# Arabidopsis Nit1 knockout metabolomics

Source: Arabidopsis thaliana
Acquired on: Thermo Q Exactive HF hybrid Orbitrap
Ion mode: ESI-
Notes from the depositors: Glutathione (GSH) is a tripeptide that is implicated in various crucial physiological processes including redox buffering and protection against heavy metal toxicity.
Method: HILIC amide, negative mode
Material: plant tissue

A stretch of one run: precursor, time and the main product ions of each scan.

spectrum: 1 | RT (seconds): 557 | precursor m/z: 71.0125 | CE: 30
71.013 Th / 100
60.730 Th / 17

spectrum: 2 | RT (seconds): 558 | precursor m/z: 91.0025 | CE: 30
65.039 Th / 100
56.673 Th / 98
54.582 Th / 85

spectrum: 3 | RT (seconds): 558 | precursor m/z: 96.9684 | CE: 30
96.968 Th / 16
78.958 Th / 100

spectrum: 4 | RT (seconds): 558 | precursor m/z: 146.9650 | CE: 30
129.018 Th / 5
103.039 Th / 5
87.008 Th / 35
85.028 Th / 26
82.049 Th / 3
61.987 Th / 100
59.013 Th / 4
57.033 Th / 5

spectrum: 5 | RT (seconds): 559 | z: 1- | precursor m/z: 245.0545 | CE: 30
61.987 Th / 100

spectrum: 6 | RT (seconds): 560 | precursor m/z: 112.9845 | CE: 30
103.729 Th / 84
85.028 Th / 100
74.831 Th / 85
63.324 Th / 84
58.879 Th / 87

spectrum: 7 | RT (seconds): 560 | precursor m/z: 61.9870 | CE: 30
61.987 Th / 100

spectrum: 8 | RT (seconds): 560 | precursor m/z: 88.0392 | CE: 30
88.039 Th / 100
71.720 Th / 3
60.487 Th / 4

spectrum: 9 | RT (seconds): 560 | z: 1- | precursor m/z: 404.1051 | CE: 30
61.987 Th / 100

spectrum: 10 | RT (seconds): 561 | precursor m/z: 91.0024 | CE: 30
76.950 Th / 100
61.032 Th / 89

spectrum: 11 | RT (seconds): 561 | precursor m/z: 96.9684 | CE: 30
96.968 Th / 16
78.958 Th / 100

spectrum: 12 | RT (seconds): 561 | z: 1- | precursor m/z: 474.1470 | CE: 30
132.029 Th / 100
115.003 Th / 4
88.039 Th / 14

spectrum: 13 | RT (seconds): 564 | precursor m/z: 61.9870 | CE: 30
61.987 Th / 100

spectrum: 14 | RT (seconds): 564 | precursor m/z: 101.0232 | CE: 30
101.023 Th / 36
90.899 Th / 21
73.028 Th / 100
59.013 Th / 74

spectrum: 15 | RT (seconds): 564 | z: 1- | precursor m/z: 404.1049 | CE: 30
61.987 Th / 100

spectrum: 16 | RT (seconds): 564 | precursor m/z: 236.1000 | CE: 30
61.987 Th / 100

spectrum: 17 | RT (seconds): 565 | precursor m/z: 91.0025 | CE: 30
74.679 Th / 96
62.180 Th / 100

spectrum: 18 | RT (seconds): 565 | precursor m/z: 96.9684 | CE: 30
96.968 Th / 15
78.958 Th / 100

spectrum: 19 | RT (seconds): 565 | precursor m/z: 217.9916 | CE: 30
133.013 Th / 100
115.003 Th / 21
71.013 Th / 3
61.987 Th / 2

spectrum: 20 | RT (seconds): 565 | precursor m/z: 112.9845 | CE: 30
102.601 Th / 97
100.631 Th / 94
99.122 Th / 97
87.133 Th / 90
60.137 Th / 100
58.425 Th / 97
57.658 Th / 93
50.774 Th / 91

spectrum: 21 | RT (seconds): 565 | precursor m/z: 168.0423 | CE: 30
168.042 Th / 7
78.958 Th / 100

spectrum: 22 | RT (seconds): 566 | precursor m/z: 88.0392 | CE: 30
88.039 Th / 100
83.860 Th / 7
65.292 Th / 6
64.994 Th / 6
51.493 Th / 6

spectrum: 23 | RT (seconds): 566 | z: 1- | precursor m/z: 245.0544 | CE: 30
61.987 Th / 100

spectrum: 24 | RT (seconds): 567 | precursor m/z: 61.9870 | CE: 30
61.987 Th / 100

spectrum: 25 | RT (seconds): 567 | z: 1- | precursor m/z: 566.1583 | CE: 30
61.987 Th / 100

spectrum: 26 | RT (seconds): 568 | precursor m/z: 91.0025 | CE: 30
87.565 Th / 95
80.500 Th / 96
69.061 Th / 94
63.743 Th / 100
62.824 Th / 98
61.600 Th / 93
57.290 Th / 88
51.864 Th / 86

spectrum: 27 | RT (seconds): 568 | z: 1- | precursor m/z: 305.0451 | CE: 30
305.046 Th / 55
303.302 Th / 4
287.033 Th / 6
271.057 Th / 21
259.039 Th / 14
253.047 Th / 100
227.067 Th / 8
225.052 Th / 50
209.056 Th / 20
183.078 Th / 7
181.061 Th / 13
178.014 Th / 3
165.067 Th / 27
160.006 Th / 40
155.082 Th / 16
155.068 Th / 3
152.035 Th / 5
147.056 Th / 4
143.045 Th / 3
140.071 Th / 4
137.070 Th / 4
125.035 Th / 7
124.039 Th / 5
99.055 Th / 3
96.044 Th / 3
74.023 Th / 4
61.067 Th / 3

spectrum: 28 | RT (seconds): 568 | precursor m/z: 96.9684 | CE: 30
96.968 Th / 16
78.958 Th / 100

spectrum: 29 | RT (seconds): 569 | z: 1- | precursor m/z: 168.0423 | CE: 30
168.042 Th / 8
78.958 Th / 100

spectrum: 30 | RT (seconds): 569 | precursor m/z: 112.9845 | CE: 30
68.994 Th / 100
66.078 Th / 50
64.342 Th / 41

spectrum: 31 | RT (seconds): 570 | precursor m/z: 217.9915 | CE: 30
133.013 Th / 100
115.003 Th / 18
71.012 Th / 3

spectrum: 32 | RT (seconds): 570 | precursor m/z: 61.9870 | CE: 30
61.987 Th / 100

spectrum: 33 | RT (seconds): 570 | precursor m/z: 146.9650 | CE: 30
87.007 Th / 14
85.028 Th / 8
61.987 Th / 100

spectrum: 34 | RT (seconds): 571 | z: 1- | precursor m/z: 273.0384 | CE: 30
273.039 Th / 100
250.005 Th / 1
244.964 Th / 1
241.012 Th / 13
221.769 Th / 1
182.993 Th / 3
110.984 Th / 27
96.969 Th / 1
78.958 Th / 11

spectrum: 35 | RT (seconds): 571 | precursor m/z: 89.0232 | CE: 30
89.023 Th / 100
85.529 Th / 15
76.119 Th / 15
56.271 Th / 15
55.800 Th / 14

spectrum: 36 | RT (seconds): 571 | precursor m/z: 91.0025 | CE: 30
71.898 Th / 94
66.505 Th / 100
55.188 Th / 89

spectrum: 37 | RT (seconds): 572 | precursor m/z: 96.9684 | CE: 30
96.968 Th / 16
78.958 Th / 100

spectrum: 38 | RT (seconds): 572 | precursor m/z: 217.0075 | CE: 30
132.029 Th / 100
115.003 Th / 5
96.969 Th / 4
88.039 Th / 11
61.987 Th / 6

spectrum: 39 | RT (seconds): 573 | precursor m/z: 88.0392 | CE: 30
88.039 Th / 100
53.188 Th / 9

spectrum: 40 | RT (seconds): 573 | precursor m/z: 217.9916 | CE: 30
133.013 Th / 100
115.003 Th / 20
71.013 Th / 3

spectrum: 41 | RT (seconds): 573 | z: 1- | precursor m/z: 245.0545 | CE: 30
217.465 Th / 4
61.987 Th / 100

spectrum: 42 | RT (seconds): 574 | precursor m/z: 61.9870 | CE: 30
61.987 Th / 100

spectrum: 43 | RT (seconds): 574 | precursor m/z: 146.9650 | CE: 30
87.008 Th / 8
85.028 Th / 5
61.987 Th / 100

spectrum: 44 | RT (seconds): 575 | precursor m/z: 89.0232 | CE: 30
89.023 Th / 100
84.083 Th / 14
79.776 Th / 14
76.543 Th / 16
63.789 Th / 15
53.428 Th / 15

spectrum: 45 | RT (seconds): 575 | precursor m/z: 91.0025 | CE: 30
72.792 Th / 100
55.987 Th / 94

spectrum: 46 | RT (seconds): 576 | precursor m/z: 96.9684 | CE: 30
96.969 Th / 16
78.958 Th / 100

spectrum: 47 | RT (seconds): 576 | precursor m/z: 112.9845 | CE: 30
103.327 Th / 86
101.104 Th / 92
98.652 Th / 88
97.941 Th / 100

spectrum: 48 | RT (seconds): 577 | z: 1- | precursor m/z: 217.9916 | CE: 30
133.013 Th / 100
115.003 Th / 22
72.992 Th / 2
71.013 Th / 3
61.987 Th / 2

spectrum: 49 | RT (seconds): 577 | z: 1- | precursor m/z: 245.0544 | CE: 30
216.792 Th / 6
61.987 Th / 100

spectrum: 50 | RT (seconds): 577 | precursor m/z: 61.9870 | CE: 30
61.987 Th / 100

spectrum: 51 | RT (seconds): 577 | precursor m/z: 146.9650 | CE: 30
87.008 Th / 9
85.028 Th / 7
61.987 Th / 100
